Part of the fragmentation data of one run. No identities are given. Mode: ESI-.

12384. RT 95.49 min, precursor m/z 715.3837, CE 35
211.0890  110 | 249.2879  68 | 253.2929  21 | 279.2531  26 | 429.2885  59 | 447.2222  102 | 679.1088  999

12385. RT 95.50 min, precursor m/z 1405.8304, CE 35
1094.0919  220 | 1175.6271  68 | 1275.8174  131 | 1358.6875  34 | 1362.6515  114 | 1366.0232  431 | 1385.8801  999

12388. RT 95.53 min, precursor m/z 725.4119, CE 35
211.1069  55 | 249.2932  42 | 429.3203  57 | 447.2392  72 | 679.1818  999

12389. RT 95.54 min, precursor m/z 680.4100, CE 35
211.1261  999 | 212.1688  41 | 249.1880  874 | 253.1346  70 | 415.3810  288 | 416.4832  73 | 425.2930  36 | 429.2269  571 | 430.2410  44 | 443.4608  64 | 447.2239  603 | 448.3266  36 | 484.9774  119 | 661.4927  44

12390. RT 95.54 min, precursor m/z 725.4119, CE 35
211.2268  55 | 249.1606  67 | 429.3195  31 | 447.3123  76 | 448.3415  50 | 486.2877  33 | 679.1603  860 | 680.2254  999

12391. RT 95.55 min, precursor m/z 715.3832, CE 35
211.2187  76 | 253.1563  25 | 280.6896  20 | 429.2612  47 | 447.2811  63 | 485.2256  25 | 669.4794  25 | 678.5792  71 | 679.2221  999 | 699.7664  106

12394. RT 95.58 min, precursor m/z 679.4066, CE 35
211.1246  999 | 235.1748  27 | 249.2097  778 | 253.1405  71 | 415.3757  121 | 429.2881  559 | 443.3528  35 | 447.2972  564 | 485.1445  108 | 661.5358  31

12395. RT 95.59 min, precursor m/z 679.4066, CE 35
211.1429  999 | 212.2193  95 | 249.2155  791 | 250.2192  81 | 253.0601  96 | 415.4065  275 | 416.2914  91 | 429.2316  616 | 430.3368  49 | 443.4745  68 | 447.1520  580 | 448.1215  71 | 484.9851  131 | 661.5239  57

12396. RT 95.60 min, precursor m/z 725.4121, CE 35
211.1811  58 | 212.1671  23 | 429.2610  48 | 430.2575  27 | 447.1989  43 | 448.2880  25 | 679.1409  551 | 680.2441  999 | 681.9464  41 | 708.0421  22

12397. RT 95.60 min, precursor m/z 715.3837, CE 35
211.1313  59 | 249.2508  74 | 278.8492  25 | 280.2830  22 | 429.2126  54 | 447.3003  75 | 461.3414  35 | 483.4126  21 | 655.2390  39 | 668.5776  23 | 679.1340  999 | 697.5203  25 | 699.7184  100

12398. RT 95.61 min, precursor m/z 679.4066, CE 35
211.1587  975 | 212.0915  999 | 213.1524  331 | 249.1638  857 | 250.2266  795 | 251.3159  315 | 416.3510  153 | 430.3565  422 | 431.2332  510 | 447.1222  465 | 448.1354  854 | 449.2684  508 | 487.1139  111 | 637.1085  245

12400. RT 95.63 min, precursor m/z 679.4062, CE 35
211.1548  999 | 235.1897  27 | 249.2067  700 | 253.2022  92 | 415.4240  108 | 429.2785  521 | 447.2705  550 | 485.0730  111 | 635.4417  31 | 661.5613  27

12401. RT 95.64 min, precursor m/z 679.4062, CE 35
211.1418  999 | 212.1809  118 | 249.1961  734 | 250.2227  117 | 253.0276  92 | 415.4038  258 | 416.3295  70 | 429.2192  488 | 430.3307  112 | 443.4247  29 | 447.1716  479 | 448.1465  104 | 484.9977  108 | 661.4855  42

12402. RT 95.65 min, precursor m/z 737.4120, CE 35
459.1426  28 | 691.1943  999

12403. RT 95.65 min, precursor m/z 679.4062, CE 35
211.1144  999 | 212.1783  485 | 249.2299  791 | 251.2148  190 | 253.1823  144 | 330.9117  115 | 430.2334  207 | 431.1000  240 | 447.4628  182 | 448.3107  267 | 449.2976  462 | 480.9110  128 | 486.1830  140 | 487.1264  139

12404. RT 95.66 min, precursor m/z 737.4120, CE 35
459.2831  21 | 460.1899  22 | 691.4285  352 | 692.2593  999 | 719.7661  37

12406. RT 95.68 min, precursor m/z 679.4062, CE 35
211.2106  999 | 235.2187  28 | 249.2038  777 | 253.1615  82 | 415.4402  121 | 429.2097  647 | 443.5367  46 | 447.3026  562 | 485.1412  129 | 615.3079  22 | 635.3454  62 | 661.3663  65

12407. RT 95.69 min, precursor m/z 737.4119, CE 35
459.2643  37 | 691.1927  999

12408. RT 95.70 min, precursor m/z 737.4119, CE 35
223.1443  21 | 460.2488  27 | 691.3585  677 | 692.2107  999

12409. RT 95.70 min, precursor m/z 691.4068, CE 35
223.1848  858 | 235.1434  42 | 249.2156  864 | 253.1364  108 | 263.2324  42 | 411.2760  41 | 413.2930  99 | 427.3483  87 | 441.2934  425 | 459.1974  999 | 485.1543  41 | 617.5203  41 | 647.4455  90 | 673.5400  73

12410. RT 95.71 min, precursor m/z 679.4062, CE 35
211.2097  999 | 213.1880  295 | 249.2218  480 | 250.1468  744 | 251.1943  267 | 415.4993  203 | 416.3207  365 | 429.2943  394 | 430.4265  428 | 431.3795  326 | 447.3188  377 | 448.2574  468 | 449.2534  452 | 637.2265  207

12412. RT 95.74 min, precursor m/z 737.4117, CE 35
459.2284  34 | 691.2067  999

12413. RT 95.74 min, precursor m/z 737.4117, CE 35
223.2610  28 | 459.2621  26 | 691.2127  831 | 692.1666  999

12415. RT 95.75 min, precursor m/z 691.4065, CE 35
205.0490  79 | 223.1725  762 | 249.2184  710 | 253.0834  99 | 412.8167  45 | 413.4719  44 | 427.4241  176 | 441.2289  468 | 459.2651  999 | 485.2888  64 | 644.6702  36 | 647.3088  47 | 655.4430  37 | 673.5540  64

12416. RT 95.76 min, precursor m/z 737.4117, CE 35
691.9180  151 | 693.2845  999

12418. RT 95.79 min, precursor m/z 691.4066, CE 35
205.1635  143 | 223.1279  993 | 249.2662  992 | 253.0674  90 | 413.2926  122 | 427.4360  89 | 441.2917  533 | 455.5140  44 | 458.7004  25 | 459.3081  999 | 485.0514  64 | 603.6265  32 | 663.1416  31 | 673.6533  67

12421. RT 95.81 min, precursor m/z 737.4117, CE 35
691.3019  60 | 692.3953  183 | 693.3196  999 | 695.9367  22 | 720.8351  23

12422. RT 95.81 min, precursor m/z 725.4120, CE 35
279.1539  80 | 294.3633  83 | 325.0988  79 | 459.2762  94 | 495.3950  126 | 505.1637  87 | 653.8011  104 | 663.0309  185 | 680.2111  999 | 681.2022  559 | 690.6489  482 | 691.2797  559 | 709.1014  359 | 709.7499  261

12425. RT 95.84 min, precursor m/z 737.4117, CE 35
691.1516  37 | 692.0850  114 | 693.1934  999

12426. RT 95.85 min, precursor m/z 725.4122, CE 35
249.2373  248 | 279.2713  142 | 581.6330  232 | 657.0012  121 | 658.9835  125 | 662.9070  359 | 679.5483  186 | 680.2891  999 | 681.3945  497 | 683.0954  134 | 691.1877  728 | 708.6324  573 | 709.4100  186 | 711.4094  242

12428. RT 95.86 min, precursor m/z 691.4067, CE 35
205.1927  105 | 223.0894  812 | 224.1580  196 | 249.2332  720 | 250.2589  258 | 253.1814  90 | 427.4911  219 | 428.3784  65 | 441.2717  337 | 442.2871  86 | 459.2030  999 | 460.2059  262 | 484.9662  134 | 673.5078  64

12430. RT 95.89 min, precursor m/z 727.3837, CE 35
249.2934  161 | 270.2575  123 | 505.3195  116 | 545.0353  133 | 614.3939  113 | 658.1957  197 | 663.2458  237 | 680.2170  887 | 681.1077  232 | 682.7895  200 | 691.2446  999 | 706.9691  338 | 708.8467  349 | 709.6533  169

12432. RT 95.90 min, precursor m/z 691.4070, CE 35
205.1876  120 | 223.1102  999 | 224.2234  135 | 249.2261  896 | 250.2843  228 | 253.1961  68 | 427.4869  145 | 428.3287  50 | 441.1935  350 | 442.3504  98 | 456.2147  41 | 459.1765  859 | 460.2369  295 | 484.9686  80

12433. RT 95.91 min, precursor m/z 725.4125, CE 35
211.1577  65 | 429.3013  102 | 553.7974  37 | 609.3998  36 | 642.4467  47 | 643.6198  41 | 663.3922  57 | 679.1662  999 | 679.9194  59 | 680.8698  41 | 688.9471  44 | 704.9798  67 | 706.7911  48 | 707.6740  66

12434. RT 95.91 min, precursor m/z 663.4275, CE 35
255.1407  62 | 393.1878  69 | 483.2998  93 | 501.4203  70 | 523.3641  112 | 541.3361  442 | 559.2880  350 | 599.3298  114 | 617.2943  999 | 627.3633  103 | 628.3814  51 | 643.0771  137 | 644.8764  93 | 645.6408  154

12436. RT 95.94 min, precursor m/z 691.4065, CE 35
205.0928  176 | 223.0914  999 | 224.1429  231 | 249.2104  793 | 250.3002  230 | 253.0455  82 | 427.4172  174 | 441.1606  392 | 442.3107  176 | 455.4346  98 | 459.2125  819 | 460.3168  378 | 485.1322  82 | 674.3766  71

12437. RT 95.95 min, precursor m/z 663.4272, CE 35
447.2598  73 | 483.4130  84 | 500.6633  74 | 523.3437  82 | 540.9816  302 | 541.6915  46 | 557.9772  47 | 559.1831  181 | 599.3649  122 | 617.2298  999 | 619.3531  133 | 627.1174  152 | 643.0420  66 | 645.4151  262

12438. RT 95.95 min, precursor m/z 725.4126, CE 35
293.3175  51 | 394.1498  46 | 510.1370  39 | 521.2660  67 | 553.3095  52 | 583.2786  38 | 678.0955  59 | 679.1286  999 | 680.6605  111 | 682.0195  40 | 704.8815  255 | 706.8362  111 | 707.5436  215 | 717.3154  51

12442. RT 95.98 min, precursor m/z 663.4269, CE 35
483.4946  149 | 523.4712  93 | 540.8844  107 | 541.5070  263 | 559.3212  490 | 581.4444  75 | 599.1230  285 | 616.8339  574 | 617.4969  999 | 621.3449  85 | 626.8951  170 | 643.1166  123 | 645.0668  245 | 645.8303  117

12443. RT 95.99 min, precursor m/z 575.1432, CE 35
457.1796  32 | 501.2974  134 | 518.9865  52 | 531.0748  999 | 556.3564  28 | 557.2462  24

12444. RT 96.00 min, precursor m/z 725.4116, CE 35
395.0785  68 | 429.3657  76 | 545.5234  72 | 649.4879  54 | 666.6593  65 | 679.2753  999 | 680.7433  89 | 695.0748  74 | 705.0045  182 | 706.4499  120 | 707.0988  100 | 707.8925  91 | 711.4534  61 | 716.8805  79

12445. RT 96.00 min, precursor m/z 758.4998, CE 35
712.4794  999 | 714.6197  43 | 740.3790  39

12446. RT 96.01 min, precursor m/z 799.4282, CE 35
423.1733  37 | 425.2396  26 | 429.0144  41 | 455.2473  21 | 469.1957  42 | 671.4172  211 | 752.7027  134 | 753.3472  999

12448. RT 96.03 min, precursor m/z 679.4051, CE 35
211.2090  999 | 249.2088  800 | 253.1719  124 | 277.2622  92 | 415.5106  93 | 429.3361  589 | 447.2540  692 | 485.3006  93 | 557.1412  64 | 619.4905  128 | 633.3123  110 | 635.0858  322 | 660.7248  71 | 661.4859  102

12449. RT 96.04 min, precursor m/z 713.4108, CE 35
277.2620  92 | 279.2278  999 | 280.2303  176 | 281.2435  73 | 282.2782  43 | 450.2813  238 | 458.4371  46 | 459.3233  358 | 460.3142  154 | 653.3703  50 | 667.1467  323 | 693.0856  58 | 694.7797  56 | 698.6116  48

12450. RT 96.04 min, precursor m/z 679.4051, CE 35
211.0894  999 | 212.2024  212 | 249.1349  615 | 250.2385  264 | 429.1796  431 | 430.2737  267 | 447.1486  392 | 448.1292  251 | 592.5860  96 | 606.3815  99 | 620.4411  94 | 636.0722  231 | 661.5878  255 | 662.4473  113

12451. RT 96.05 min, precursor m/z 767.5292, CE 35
231.1512  63 | 248.9118  134 | 279.2562  999 | 349.3928  56 | 454.1794  65 | 487.2679  60 | 505.3183  660 | 511.3130  143 | 529.4873  604 | 663.4196  62 | 707.7258  65 | 731.3882  98 | 748.6197  57 | 749.4636  310

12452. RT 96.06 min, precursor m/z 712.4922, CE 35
253.2611  289 | 279.3237  999 | 280.2845  125 | 281.2450  150 | 393.1094  29 | 450.3423  143 | 458.0679  44 | 459.3539  158 | 538.7917  36 | 543.5274  34 | 693.0341  61 | 693.8795  57 | 694.5104  92 | 697.6892  51

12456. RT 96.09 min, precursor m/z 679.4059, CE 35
211.1396  999 | 249.2518  706 | 253.0477  55 | 277.2852  106 | 401.2172  42 | 415.5026  161 | 429.2800  654 | 447.1553  442 | 485.1696  54 | 605.3700  110 | 633.1850  66 | 634.5429  41 | 635.3136  274 | 661.2854  210

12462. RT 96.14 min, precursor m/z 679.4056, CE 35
211.1440  999 | 249.2484  667 | 277.2265  146 | 415.4083  64 | 429.2715  420 | 447.1627  626 | 485.0776  80 | 591.5135  74 | 614.7259  61 | 617.2377  79 | 633.2786  92 | 635.3094  409 | 643.2560  58 | 661.0070  112

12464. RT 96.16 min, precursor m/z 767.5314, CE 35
255.3221  321 | 279.3046  999 | 339.2908  78 | 448.3324  82 | 487.2906  113 | 505.4056  715 | 511.2885  378 | 529.4158  977 | 683.2653  87 | 693.5437  80 | 699.6837  107 | 709.7154  72 | 723.5825  80 | 749.4932  247

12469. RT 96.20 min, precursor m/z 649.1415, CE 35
311.2463  28 | 362.2958  34 | 394.3303  38 | 580.3747  48 | 586.6940  33 | 588.1093  117 | 589.3589  29 | 593.7849  44 | 602.5330  40 | 603.6431  66 | 605.2200  999 | 613.1512  61 | 631.0632  147 | 631.7717  47

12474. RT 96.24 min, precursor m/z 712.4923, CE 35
253.2960  347 | 279.2223  999 | 280.3261  100 | 450.4239  96 | 458.1372  41 | 459.3077  215 | 475.6789  27 | 476.3659  28 | 502.6041  34 | 652.5737  29 | 692.8155  54 | 694.2196  83 | 695.3194  26 | 697.3830  39

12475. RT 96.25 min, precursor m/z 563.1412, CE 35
269.1129  999 | 311.0280  33 | 431.1225  192 | 443.1891  55 | 545.3907  25

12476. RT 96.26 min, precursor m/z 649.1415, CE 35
377.3398  44 | 385.1607  39 | 520.9359  41 | 580.9236  58 | 583.2292  42 | 590.6274  54 | 594.5137  56 | 602.7100  86 | 603.6359  101 | 604.6387  127 | 605.2462  999 | 621.2387  49 | 630.4368  168 | 631.6080  167

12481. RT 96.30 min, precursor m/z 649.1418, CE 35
410.0751  32 | 489.3189  28 | 563.4229  21 | 594.5234  29 | 605.2337  999 | 613.0247  22 | 630.5757  51 | 631.5943  117 | 638.9715  27

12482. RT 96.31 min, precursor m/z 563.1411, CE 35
269.0433  999 | 311.2495  41 | 431.2489  193 | 443.1447  33 | 501.2869  21 | 545.6271  31

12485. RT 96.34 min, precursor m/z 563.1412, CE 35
269.0322  999 | 311.1765  41 | 431.2130  191 | 443.0883  26 | 519.5311  33 | 545.3398  24

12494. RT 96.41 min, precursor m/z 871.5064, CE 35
279.0885  65 | 379.1232  656 | 397.1980  999 | 469.6567  118 | 591.4076  877 | 609.0185  639 | 634.9993  92 | 659.0547  521 | 677.3241  434 | 742.8210  254 | 825.6503  138 | 826.9996  74 | 843.3449  95 | 853.5090  161

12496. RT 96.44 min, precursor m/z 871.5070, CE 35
279.2822  264 | 287.1084  309 | 379.2148  684 | 397.2112  711 | 415.4905  217 | 583.4545  99 | 591.2475  769 | 609.3354  589 | 659.1845  999 | 677.2574  614 | 758.3955  99 | 781.5511  112 | 783.3325  98 | 853.2089  229

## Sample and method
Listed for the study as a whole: Petroselinum crispum, blank sample
Acquired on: LTQ-FT (Thermo Fisher Scientific)
Sample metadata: treatment: greenhouse grown, 34S labeled; organism: Petroselinum crispum; tissue: shoot; cultivar: Paramount
Title: LC-MS analysis of parsley
